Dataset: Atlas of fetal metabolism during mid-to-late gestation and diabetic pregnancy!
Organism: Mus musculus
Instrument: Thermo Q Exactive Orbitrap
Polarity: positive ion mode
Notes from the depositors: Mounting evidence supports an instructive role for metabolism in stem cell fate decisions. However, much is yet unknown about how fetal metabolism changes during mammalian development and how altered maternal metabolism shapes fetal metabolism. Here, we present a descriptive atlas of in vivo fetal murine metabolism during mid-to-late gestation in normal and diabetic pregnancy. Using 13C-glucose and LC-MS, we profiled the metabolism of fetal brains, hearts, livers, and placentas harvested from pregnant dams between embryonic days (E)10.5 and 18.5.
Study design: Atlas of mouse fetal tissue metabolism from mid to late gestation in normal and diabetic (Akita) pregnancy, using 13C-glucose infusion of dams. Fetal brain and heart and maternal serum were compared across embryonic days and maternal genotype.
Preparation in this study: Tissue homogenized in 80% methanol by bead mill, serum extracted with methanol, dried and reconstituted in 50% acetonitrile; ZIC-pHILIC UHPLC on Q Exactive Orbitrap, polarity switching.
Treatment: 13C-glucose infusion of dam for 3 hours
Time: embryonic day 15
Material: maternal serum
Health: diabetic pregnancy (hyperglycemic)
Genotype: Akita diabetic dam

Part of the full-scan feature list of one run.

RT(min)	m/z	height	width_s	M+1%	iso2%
16.78	392.8622	7.4e4	36	-	-
16.78	200.9677	6.6e4	40	-	-
16.78	588.7136	6.4e4	23	-	-
16.78	572.7397	5.8e4	30	-	-
16.78	78.9746	5.5e4	46	-	-
16.78	429.8238	5.2e4	33	-	-
16.78	980.6318	5.1e4	30	-	-
16.78	760.7387	4.8e4	30	-	-
16.78	594.7759	4.3e4	30	-	-
16.78	162.9535	4.0e4	47	-	-
16.78	156.9450	4.0e4	60	-	-
16.78	694.7321	3.9e4	27	-	-
16.78	216.9517	3.5e4	47	-	-
16.78	882.6760	3.3e4	19	-	-
16.78	238.8903	3.1e4	53	-	-
16.83	140.9171	2.8e5	63	-	-
16.83	690.7321	2.7e5	30	-	-
16.83	404.7760	2.5e5	33	-	-
16.83	624.7226	2.4e5	19	24	37
16.83	160.8928	2.1e5	26	-	-
16.83	222.9009	2.0e5	43	-	-
16.83	508.7926	1.9e5	23	-	-
16.83	340.8026	1.9e5	30	-	-
16.83	812.6702	1.8e5	23	-	-
16.83	176.8990	1.5e5	26	-	-
16.83	828.6441	1.3e5	19	-	-
16.83	692.7308	1.2e5	23	-	-
16.83	650.7139	1.2e5	30	-	-
16.83	750.6697	1.2e5	23	-	-
16.83	666.6879	1.1e5	23	-	-
16.83	504.7323	1.1e5	27	-	-
16.83	201.8966	9.6e4	36	-	-
16.83	766.6431	8.4e4	20	-	-
16.83	662.6779	8.3e4	16	-	-
16.83	808.6598	8.2e4	13	-	-
16.83	617.7408	8.1e4	23	56	-
16.83	928.5991	7.9e4	16	-	-
16.83	610.7504	7.7e4	23	-	-
16.83	814.6691	7.5e4	23	-	-
16.83	200.8175	7.1e4	33	-	-
